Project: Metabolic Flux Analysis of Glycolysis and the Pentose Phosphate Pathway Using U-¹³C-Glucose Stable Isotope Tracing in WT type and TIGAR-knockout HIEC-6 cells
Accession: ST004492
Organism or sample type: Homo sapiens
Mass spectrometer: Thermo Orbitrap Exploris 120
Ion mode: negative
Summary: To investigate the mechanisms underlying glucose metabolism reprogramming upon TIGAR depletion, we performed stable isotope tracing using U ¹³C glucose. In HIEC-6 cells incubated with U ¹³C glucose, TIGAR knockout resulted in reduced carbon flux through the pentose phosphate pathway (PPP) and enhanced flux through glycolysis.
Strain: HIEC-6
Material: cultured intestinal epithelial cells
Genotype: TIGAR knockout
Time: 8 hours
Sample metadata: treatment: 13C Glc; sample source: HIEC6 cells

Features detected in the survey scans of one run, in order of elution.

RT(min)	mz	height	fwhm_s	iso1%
2.27	298.1297	2.7e5	7	-
2.27	190.0430	2.2e5	4	-
2.27	355.0734	2.1e5	4	-
2.27	447.1700	1.8e5	4	-
2.27	100.9336	1.8e6	2	-
2.27	379.1179	6.3e5	3	14
2.27	306.0493	5.7e5	6	18
2.27	319.0972	4.0e5	3	-
2.27	353.0782	3.9e5	4	-
2.27	365.1669	3.7e5	4	20
2.27	248.0237	3.5e5	4	-
2.27	272.0990	3.1e5	5	-
2.27	201.0710	2.8e5	4	14
2.27	101.9338	2.6e5	3	-
2.27	697.2273	2.3e5	3	50
2.27	284.9998	2.2e5	4	-
2.27	601.2727	2.2e5	2	-
2.27	436.2405	1.9e5	3	-
2.27	134.0472	1.8e5	21	-
2.27	683.2760	1.8e5	3	-
2.28	215.0649	9.5e5	4	12
2.28	317.1017	9.0e5	4	-
2.28	246.0282	8.9e5	5	-
2.28	381.0950	6.4e5	3	13
2.28	195.9058	5.5e5	4	10
2.28	168.9894	5.3e5	28	-
2.28	188.0460	4.8e5	4	-
2.28	263.9541	4.3e5	3	-
2.28	114.9341	4.2e5	7	-
2.28	359.1500	3.5e5	3	-
2.28	293.1753	3.4e5	6	26
2.28	240.9922	2.9e5	4	-
2.28	247.0260	2.9e5	5	-
2.28	118.9269	2.8e5	6	-
2.28	287.9743	2.7e5	4	-
2.28	380.0972	2.6e5	3	-
2.28	450.1908	2.5e5	3	-
2.28	696.2295	2.3e5	3	-
2.28	336.1102	1.8e5	4	-
2.28	209.1547	7.4e5	6	-
2.28	203.0866	5.6e5	4	-
2.28	530.1993	5.5e5	4	-
2.28	265.9511	4.4e5	3	-
2.28	288.0766	4.3e5	5	-
2.28	222.9816	3.7e5	4	-
2.28	343.1724	3.3e5	3	19
2.28	253.1445	3.2e5	6	-
2.28	316.8900	3.2e5	4	-
2.28	267.9487	2.0e5	3	-
2.28	192.9114	1.9e5	4	-
2.29	202.0788	1.0e6	4	17
2.29	117.9287	9.7e5	2	9
2.29	285.9772	7.7e5	4	-
2.29	379.1241	5.8e5	4	-
2.29	265.1479	3.3e5	5	-
2.29	613.2000	2.6e5	4	-
2.29	135.8948	2.3e5	8	-
2.29	460.1233	4.4e5	5	9
2.30	459.1259	2.6e5	6	-
2.31	541.1288	1.8e5	3	-
2.32	160.9357	1.8e6	2	-
2.32	134.8949	1.3e6	1	-
2.32	165.8373	1.9e5	9	-
2.32	85.0043	3.4e5	28	-
2.33	212.0904	1.2e6	3	-
2.34	158.9391	1.8e6	5	-
2.34	117.9287	4.9e5	2	-
2.34	189.0339	1.9e5	4	-
2.35	168.8362	5.5e5	3	-
2.35	191.9838	3.6e5	8	-
2.36	211.9292	2.0e5	5	-
2.37	163.8403	3.2e5	9	-
2.37	141.0169	1.4e6	3	5
2.37	170.8332	8.5e5	15	-
2.37	168.8362	4.9e5	2	-
2.37	114.9493	3.1e5	15	-
2.38	165.8373	3.2e5	5	-
2.38	242.0782	2.4e5	3	9
2.39	189.9710	2.8e5	1	-
2.39	181.0506	2.1e5	8	-
2.40	148.9212	2.7e5	2	-
2.41	189.9710	3.0e5	1	-
2.41	214.0155	5.4e5	5	-
2.42	260.8834	1.2e6	5	5
2.42	248.9511	4.3e5	6	-
2.42	287.9024	3.4e5	4	-
2.42	356.9285	2.5e5	4	-
2.42	216.9900	8.3e5	7	-
2.42	125.8747	7.5e5	2	-
2.42	148.9213	3.0e5	4	-
2.42	383.9476	2.6e5	3	-
2.43	287.0142	1.3e6	4	-
2.43	168.0246	4.0e5	1	-
2.43	149.9191	3.1e5	5	-
2.43	357.9264	1.8e6	4	8
2.43	166.0179	8.2e5	3	6
2.43	384.9453	2.7e5	3	-
2.43	381.9708	7.5e5	4	11
2.43	321.9498	5.7e5	4	-
2.43	454.9694	4.2e5	3	-
2.43	164.0717	4.1e5	3	-
2.43	127.8717	2.4e5	5	-
2.43	320.9519	2.0e5	3	-
2.44	125.8747	7.7e5	4	-
2.44	285.0892	1.0e6	4	15
2.44	453.0444	8.9e5	3	12
2.44	146.9660	5.2e5	4	-
2.44	168.0246	3.3e5	2	-
2.44	319.0271	2.6e5	3	-
2.44	251.9256	2.0e5	4	-
2.44	533.1220	1.9e5	3	-
2.45	380.0458	1.3e6	4	12
2.45	285.9772	4.4e5	4	-
2.45	238.0665	3.2e5	3	-
2.45	288.0766	3.1e5	5	-
2.45	383.0202	2.8e5	3	-
2.45	215.0646	2.7e5	4	-
2.45	283.0027	2.6e5	6	-
2.45	355.0034	2.0e5	4	-
2.45	100.9336	1.4e6	2	-
2.45	212.0904	1.1e6	5	10
2.45	135.8948	3.1e5	7	-
2.45	275.0370	2.8e5	3	-
2.45	222.9816	2.2e5	4	-
2.46	451.1191	1.0e6	3	14
2.46	208.0559	9.6e5	3	-
2.46	338.9950	9.0e5	3	14
2.46	320.0248	6.8e5	4	-
2.46	306.0493	3.6e5	5	17
2.46	265.1479	2.8e5	5	-
2.46	379.1174	2.7e5	3	-
2.46	381.0950	2.0e5	3	-
2.46	236.0598	1.9e5	3	-
2.46	158.9394	1.5e6	1	-
2.46	283.1639	1.5e6	3	19
2.46	115.9207	1.3e6	3	-
2.46	354.0761	1.3e6	3	10
2.46	307.0472	1.0e6	5	-
2.46	136.8917	9.4e5	8	-
2.46	449.1939	8.2e5	2	10
2.46	246.0281	6.1e5	4	-
2.46	377.1227	5.7e5	3	-
2.46	317.1017	5.3e5	3	16
2.46	164.0717	4.5e5	5	-
2.46	448.1963	3.2e5	2	-
2.46	94.9808	2.8e5	3	-
2.46	248.0237	2.8e5	4	-
2.46	131.0844	2.5e5	3	-
2.46	450.1214	2.3e5	3	-
2.46	101.9337	2.3e5	3	-
2.46	263.9542	2.2e5	3	-
2.46	215.0678	2.0e5	3	-
2.46	272.0990	2.0e5	4	-
2.46	353.0782	1.8e5	4	29
2.47	117.9287	7.3e5	8	-
2.47	201.0709	2.5e5	4	-
2.47	324.0476	2.3e5	3	-
2.47	168.0122	2.1e5	2	-
2.47	202.0788	9.3e5	5	-
2.47	253.1445	3.0e5	6	19
2.47	157.0367	2.9e5	2	-
2.47	521.1915	2.7e5	2	-
2.47	236.9528	2.5e5	7	-
2.47	265.9512	2.3e5	4	-
2.47	188.0460	2.2e5	4	-
2.48	356.1591	5.5e5	3	24
2.48	116.0506	4.6e5	3	9
2.48	427.0713	4.5e5	3	16
2.48	358.0842	4.3e5	3	21
2.48	522.1889	4.1e5	3	17
2.48	428.9965	3.9e5	3	-
2.48	524.1140	3.2e5	3	26
2.48	265.0366	3.0e5	5	-
2.48	293.1754	2.8e5	5	34
2.48	247.0260	2.3e5	5	-
2.48	429.1543	5.0e5	3	30
2.48	261.0412	4.5e5	3	12
2.48	316.8901	2.8e5	6	-
2.48	171.0775	2.2e5	5	-
2.48	595.1842	1.8e5	2	36
2.48	390.0968	3.1e5	4	-
2.48	391.0943	1.8e5	3	-
2.49	331.9535	6.0e5	3	13
2.49	159.0928	5.0e5	3	-
2.49	142.0662	2.2e5	2	-
2.49	209.1547	5.1e5	4	-
2.49	288.0602	2.3e5	3	-
2.50	285.0855	5.3e5	4	18
2.50	225.0645	4.2e5	4	15
2.50	120.0316	2.1e5	52	-
2.51	319.0230	2.4e5	3	-
2.52	158.9393	1.7e6	2	-
2.52	131.0907	7.2e5	3	-
2.52	135.8948	2.2e5	2	-
2.53	159.9392	5.7e5	12	-
2.53	168.8362	5.6e5	2	-
2.53	165.8373	3.6e5	3	-
2.53	172.8301	4.1e5	4	13
2.54	147.0676	2.0e5	1	-
2.55	132.0125	5.0e5	2	-
2.55	256.0593	1.8e5	3	10
2.55	145.0529	2.3e5	1	-
2.56	100.9336	6.7e5	1	-
2.56	132.0125	9.2e5	2	-
2.57	263.0972	1.1e6	2	13
2.57	233.0867	9.2e5	2	12
2.57	289.1306	8.9e5	2	13
2.57	217.1095	6.8e5	2	12
2.57	153.0670	5.4e5	2	9
2.57	147.0676	5.0e5	2	9
2.57	399.1608	2.0e5	2	23
2.57	238.0947	6.2e5	2	6
2.57	145.0529	4.9e5	2	-
2.57	201.0255	5.3e5	22	-
2.58	274.0714	3.9e5	3	-
2.58	164.0717	2.1e5	12	-
2.58	190.9860	2.1e5	16	-
2.58	301.0903	1.8e5	3	-
2.58	117.9287	3.8e5	2	-
2.58	357.0615	2.0e5	7	21
2.58	317.9768	1.9e5	9	-
2.60	304.9790	2.3e5	7	-
2.60	218.9583	2.1e5	16	-
2.61	170.8332	9.5e5	2	-
2.61	117.9287	4.3e5	1	-
2.62	141.0169	1.6e6	6	-
2.62	144.8664	2.1e5	5	-
2.62	172.8302	4.9e5	13	-
2.62	211.9292	3.1e5	9	-
2.63	170.8332	9.8e5	1	-
2.64	191.9838	4.8e5	23	-
2.64	236.9712	1.2e6	17	7
2.64	163.8403	4.0e5	5	-
2.64	165.8373	3.9e5	5	-
2.66	170.8332	9.7e5	5	-
2.66	282.0844	4.5e5	3	13
2.66	128.0353	2.7e5	3	-
2.66	156.0779	2.5e5	1	-
2.67	114.9493	2.8e5	8	-
2.67	158.9391	1.8e6	4	-
2.67	152.0023	9.7e5	4	5
2.67	117.9287	5.7e5	4	-
2.67	149.0471	3.8e5	1	-
2.68	146.9660	5.9e5	7	-
2.68	85.0043	3.3e5	15	-
2.68	100.9336	1.5e6	1	-
2.68	303.9337	6.8e5	4	8
2.68	156.0780	4.4e5	2	-
2.68	298.1296	2.2e5	5	-
2.68	207.9995	2.1e5	5	-
2.68	281.9995	1.9e5	2	-
2.69	230.0468	1.3e6	6	8
2.69	136.8917	9.4e5	11	-
2.69	117.9287	6.1e5	3	10
2.69	240.9380	5.5e5	4	-
2.69	128.0353	5.3e5	3	-
2.69	285.9051	3.7e5	3	-
2.69	258.9486	3.1e5	4	-
2.69	415.0308	2.8e5	4	-
2.69	584.0687	2.8e5	3	-
2.69	373.9577	2.2e5	4	-
2.69	115.9207	1.1e6	2	-
2.69	176.0838	7.8e5	2	-
2.69	413.0356	6.8e5	4	-
2.69	100.0404	6.0e5	3	6
2.69	146.9660	6.0e5	1	-
2.69	502.0656	5.7e5	2	-
2.69	335.0508	3.9e5	3	10
2.69	135.8948	3.4e5	14	-
2.69	265.9802	3.4e5	5	-
2.69	585.0663	3.2e5	3	44
2.69	101.9338	2.3e5	3	-
2.69	401.0798	2.3e5	3	-
2.70	233.0214	1.8e6	3	6
2.70	281.9106	7.8e5	3	4
2.70	417.0079	6.2e5	3	7
2.70	215.0231	5.8e5	3	-
2.70	388.9912	5.1e5	3	-
2.70	324.0058	4.7e5	6	11
2.70	307.0231	4.7e5	3	14
2.70	353.0144	4.2e5	3	14
2.70	282.9930	3.2e5	6	-
2.70	114.9341	2.6e5	9	-
2.70	305.9306	2.5e5	4	-
2.70	292.0754	2.1e5	2	-
2.70	265.1479	1.8e5	5	-
2.70	206.0024	6.2e5	5	-
2.70	280.9086	6.1e5	4	-
2.70	496.0363	2.5e5	5	-
2.70	293.1754	2.2e5	5	-
2.71	263.9846	7.1e5	5	-
2.71	390.9865	2.6e5	4	-
2.71	325.0036	9.9e5	6	-
2.71	264.9825	2.8e5	5	-
2.71	306.0330	2.6e5	6	-
2.71	236.9528	2.2e5	11	-
2.71	326.0012	2.2e5	5	-
2.71	495.0388	1.9e5	4	-
2.71	146.9660	5.3e5	3	-
2.72	159.9392	5.0e5	4	-
2.73	300.9592	3.9e5	6	-
2.73	238.9128	3.4e5	11	-
2.74	158.9391	1.9e6	4	-
2.74	201.0255	4.9e5	4	-
2.74	174.8291	2.2e5	13	-
2.75	190.9860	2.1e5	3	-
2.75	141.0169	1.5e6	7	-
2.75	211.9292	2.4e5	4	-
2.76	168.8362	6.4e5	11	-
2.76	89.0244	1.8e6	1	13
2.76	146.0822	2.2e5	1	-
2.76	128.0353	1.8e5	13	-
2.77	158.9391	1.6e6	1	-
2.77	163.8403	4.0e5	5	-
2.77	165.8373	3.6e5	8	-
2.77	300.1065	2.0e5	3	-
2.77	310.9977	1.8e5	3	-
2.78	319.0285	2.7e5	2	-
2.78	316.0342	2.3e5	2	-
2.78	189.0556	1.8e6	1	6
2.78	80.9168	6.0e5	1	-
2.78	333.1272	3.1e5	2	-
2.78	316.1209	2.8e5	2	14
2.78	303.0810	2.5e5	2	-
2.79	90.0277	8.2e5	1	-
2.79	146.0823	5.6e5	2	10
2.79	319.1310	4.2e5	2	-
2.79	201.0380	2.5e5	2	-
2.79	149.9931	1.8e5	9	-
2.79	202.0788	7.5e5	5	-
2.79	118.0308	4.4e5	3	-
2.79	249.9882	4.2e5	4	-
2.79	130.0510	3.4e5	3	-
2.79	224.0224	2.1e5	2	-
2.79	227.0324	1.8e5	2	-
2.80	207.0582	1.1e6	4	-
2.80	186.0456	9.0e5	2	8
2.80	78.9189	9.0e5	1	-
2.80	203.0866	4.2e5	5	-
2.80	115.0208	2.4e5	4	-
2.80	204.0481	1.2e6	4	4
2.80	100.9336	5.2e5	4	-
2.80	90.0188	3.3e5	4	-
2.80	74.0239	3.2e5	4	-
2.80	176.9726	3.1e5	4	-
2.80	177.0121	3.0e5	7	-
2.80	71.0138	2.5e5	3	-
2.80	173.9626	2.2e5	3	-
2.80	201.0710	2.2e5	4	22
2.80	262.7283	2.1e5	2	-
2.80	260.7305	2.1e5	2	-
2.80	87.0088	2.0e5	3	-
2.80	174.0020	1.9e5	6	-
2.81	80.9168	8.5e5	1	-
2.81	180.8421	6.8e5	2	-
2.81	238.9837	6.7e5	4	-
2.81	214.7831	5.0e5	4	11
2.81	246.9781	3.8e5	4	-
2.81	240.9959	3.8e5	3	-
2.81	212.7857	3.3e5	4	-
2.81	258.7329	2.6e5	2	-
2.81	209.7875	2.0e5	3	-
2.81	171.0275	1.9e5	7	-
2.81	178.8441	7.0e5	2	-
2.81	241.9938	5.3e5	4	-
2.81	237.9859	3.9e5	4	-
2.81	239.9814	1.9e5	3	-
2.82	218.7780	1.9e5	3	-
2.82	205.9630	3.1e5	5	-
2.82	184.9287	2.2e5	8	-
2.82	209.9707	1.8e5	8	-
2.83	141.0169	9.3e5	1	-
2.84	146.9660	4.3e5	8	-
2.84	174.0375	3.3e5	9	-
2.84	171.9469	2.7e5	8	-
2.84	91.0311	5.5e5	2	-
2.84	207.9753	3.9e5	9	-
2.85	174.9570	4.6e5	8	-
2.85	90.0278	4.6e5	2	-
2.85	204.9652	2.3e5	9	-
2.85	158.9391	1.4e6	3	-
2.85	208.9731	5.6e5	10	-
2.85	141.0169	1.3e6	1	-
2.86	191.9838	4.4e5	1	-
2.86	205.9631	2.8e5	5	-
2.86	117.9287	4.1e5	2	-
2.87	236.9713	1.1e6	7	-
2.88	168.9893	3.3e5	2	-
2.88	179.0561	2.5e5	3	-
2.89	116.9725	2.3e5	5	-
2.89	170.8332	8.6e5	7	-
2.90	73.0295	3.3e5	2	-
2.90	103.0401	2.9e5	2	-
2.90	179.0561	2.4e5	2	-
2.91	201.0255	4.7e5	4	-
2.91	221.0529	2.3e5	5	-
2.91	117.9287	4.2e5	2	-
2.91	215.0328	3.3e5	5	8
2.92	179.0561	2.5e5	2	-
2.93	158.9391	1.5e6	7	1
